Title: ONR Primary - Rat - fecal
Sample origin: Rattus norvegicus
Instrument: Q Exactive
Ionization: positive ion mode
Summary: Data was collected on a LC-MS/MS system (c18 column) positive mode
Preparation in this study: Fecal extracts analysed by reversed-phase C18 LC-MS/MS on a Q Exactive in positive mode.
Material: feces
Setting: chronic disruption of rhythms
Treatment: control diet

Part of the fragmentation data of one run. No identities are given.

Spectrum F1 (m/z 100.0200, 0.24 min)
(82.0139) 100; (58.9983) 62; (77.0086) 45; (56.9653) 12; (58.9538) 12; (56.0500) 10; (95.0189) 8; (83.0144) 4; (55.0548) 4; (59.9991) 4

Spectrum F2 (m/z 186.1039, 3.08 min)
(186.1040) 100; (84.9598) 10; (88.0214) 8; (168.1391) 3; (147.0069) 2; (74.0340) 2

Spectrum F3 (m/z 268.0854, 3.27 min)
(245.0701) 100; (227.0591) 51; (263.0799) 41; (209.0481) 8; (161.9187) 8; (143.0854) 8; (169.1242) 7; (226.1919) 7; (166.8958) 7; (67.0476) 6

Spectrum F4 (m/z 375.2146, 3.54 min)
(357.2054) 100; (375.2176) 57; (358.2086) 7; (63.9746) 5; (87.9401) 5

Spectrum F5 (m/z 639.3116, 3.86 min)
(345.1554) 100; (224.0662) 93; (212.0659) 59; (389.1453) 48; (514.2289) 39; (470.2389) 18; (346.1591) 9; (639.3161) 8; (337.1500) 7; (225.0702) 3

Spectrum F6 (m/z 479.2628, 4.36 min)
(202.0838) 100; (148.0736) 25; (479.2622) 22; (327.1689) 20; (315.1665) 11; (180.7838) 6; (93.0704) 6; (170.0641) 6; (145.1026) 5; (200.1379) 5

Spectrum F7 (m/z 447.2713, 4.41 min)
(447.2690) 100; (107.0857) 11; (185.1315) 6; (159.1168) 6; (133.1009) 6; (187.1489) 5; (119.0857) 5; (113.0599) 5; (169.0566) 5; (418.2451) 5

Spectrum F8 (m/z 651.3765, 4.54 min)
(317.1867) 100; (234.1126) 98; (216.1019) 34; (359.1974) 10; (140.0682) 6; (508.2773) 6; (643.0101) 5; (318.1926) 5; (345.8105) 5; (235.1170) 5

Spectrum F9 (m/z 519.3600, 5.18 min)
(519.3669) 100; (168.1020) 43; (293.1861) 23; (227.1073) 14; (294.1891) 4; (487.3991) 4; (135.0442) 3; (200.0044) 3; (280.9664) 3; (143.9395) 3

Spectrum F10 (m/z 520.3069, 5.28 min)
(520.3052) 100; (501.3555) 38; (244.9206) 16; (53.0144) 14

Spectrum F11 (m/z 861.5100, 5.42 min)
(435.2472) 100; (80.9482) 38; (471.2258) 33; (413.2646) 19; (436.2557) 7; (94.9259) 5; (249.7682) 5; (94.0661) 5; (262.1581) 5; (93.8917) 4

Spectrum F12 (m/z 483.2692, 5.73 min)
(437.2662) 100; (438.2687) 15; (66.0542) 6; (52.9377) 6

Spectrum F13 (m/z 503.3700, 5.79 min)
(503.3721) 100; (435.2488) 34; (436.2509) 9; (344.2166) 3

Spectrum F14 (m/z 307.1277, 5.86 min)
(307.1276) 100; (159.0394) 56; (181.0086) 3

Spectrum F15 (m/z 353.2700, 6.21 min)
(353.2684) 100; (80.9481) 14; (90.9767) 12; (94.1085) 8; (69.9144) 6; (299.3007) 6; (66.9727) 5

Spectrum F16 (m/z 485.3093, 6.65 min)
(485.3037) 100; (469.2592) 5; (156.8102) 4; (64.9780) 4

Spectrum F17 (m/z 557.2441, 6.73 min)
(421.2711) 100; (90.9768) 40; (489.2563) 31; (398.0514) 5; (131.0437) 5; (76.9813) 4; (90.0931) 4; (85.9410) 3; (64.0039) 3

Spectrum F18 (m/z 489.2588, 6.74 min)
(421.2694) 100; (90.9769) 23; (489.2582) 17; (82.9451) 11; (422.2711) 8; (412.0136) 4; (228.7362) 3; (82.9160) 3

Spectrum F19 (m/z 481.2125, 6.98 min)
(345.2386) 100; (346.2424) 12; (345.1812) 11; (90.9769) 9; (324.6610) 7; (457.1363) 6; (323.0802) 6; (98.0028) 6

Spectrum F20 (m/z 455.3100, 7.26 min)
(455.3138) 100; (355.2616) 21; (123.1166) 2; (84.0071) 2

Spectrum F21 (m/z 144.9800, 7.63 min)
(121.9664) 100; (62.9296) 18; (103.9557) 11; (144.9823) 5

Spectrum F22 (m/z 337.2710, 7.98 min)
(337.2713) 100; (64.9779) 41; (80.9482) 8; (200.9515) 7; (219.0468) 4

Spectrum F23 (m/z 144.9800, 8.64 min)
(121.9662) 100; (62.9295) 18; (103.9556) 12; (144.9823) 6

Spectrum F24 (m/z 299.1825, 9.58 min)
(90.9768) 100; (299.1824) 68; (253.1760) 10; (155.0602) 8; (281.1437) 8

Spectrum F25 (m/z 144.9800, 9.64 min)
(121.9663) 100; (62.9295) 19; (103.9557) 11; (144.9824) 5

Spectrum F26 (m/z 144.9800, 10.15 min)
(121.9663) 100; (62.9295) 18; (103.9556) 11; (144.9823) 6

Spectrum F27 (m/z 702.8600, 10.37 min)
(226.9518) 100; (158.9643) 67; (90.9768) 52; (362.9282) 8; (689.4708) 4; (454.2668) 4; (149.0312) 4; (163.0910) 3

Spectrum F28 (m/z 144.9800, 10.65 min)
(121.9663) 100; (62.9296) 17; (103.9557) 11; (144.9824) 6

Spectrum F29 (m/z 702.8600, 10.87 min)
(226.9518) 100; (158.9638) 55; (90.9768) 43; (362.9247) 6; (496.8643) 5; (453.5236) 5; (64.8989) 4

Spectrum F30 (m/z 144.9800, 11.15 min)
(121.9663) 100; (62.9295) 20; (103.9557) 11; (144.9823) 6

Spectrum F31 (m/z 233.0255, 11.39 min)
(104.0084) 100; (87.9771) 43; (147.0142) 13; (105.0037) 6

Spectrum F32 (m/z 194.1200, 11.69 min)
(194.1176) 100; (135.0443) 64; (58.0657) 17; (105.0684) 3

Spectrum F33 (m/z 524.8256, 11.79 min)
(184.8889) 100; (252.8763) 70; (320.8636) 37; (185.8898) 6; (388.8510) 3; (253.8768) 2

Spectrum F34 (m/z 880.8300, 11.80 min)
(200.9526) 100; (64.9779) 41; (336.9286) 23; (90.9769) 11; (226.9513) 10; (158.9647) 6; (404.9168) 3; (242.9893) 3; (496.6007) 3; (570.0347) 3

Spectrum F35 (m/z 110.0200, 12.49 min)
(87.0043) 100; (77.9992) 10; (81.0340) 9; (53.0392) 5; (88.0045) 4; (67.0547) 4; (72.9375) 3; (96.0095) 3; (90.9481) 3; (69.9344) 2
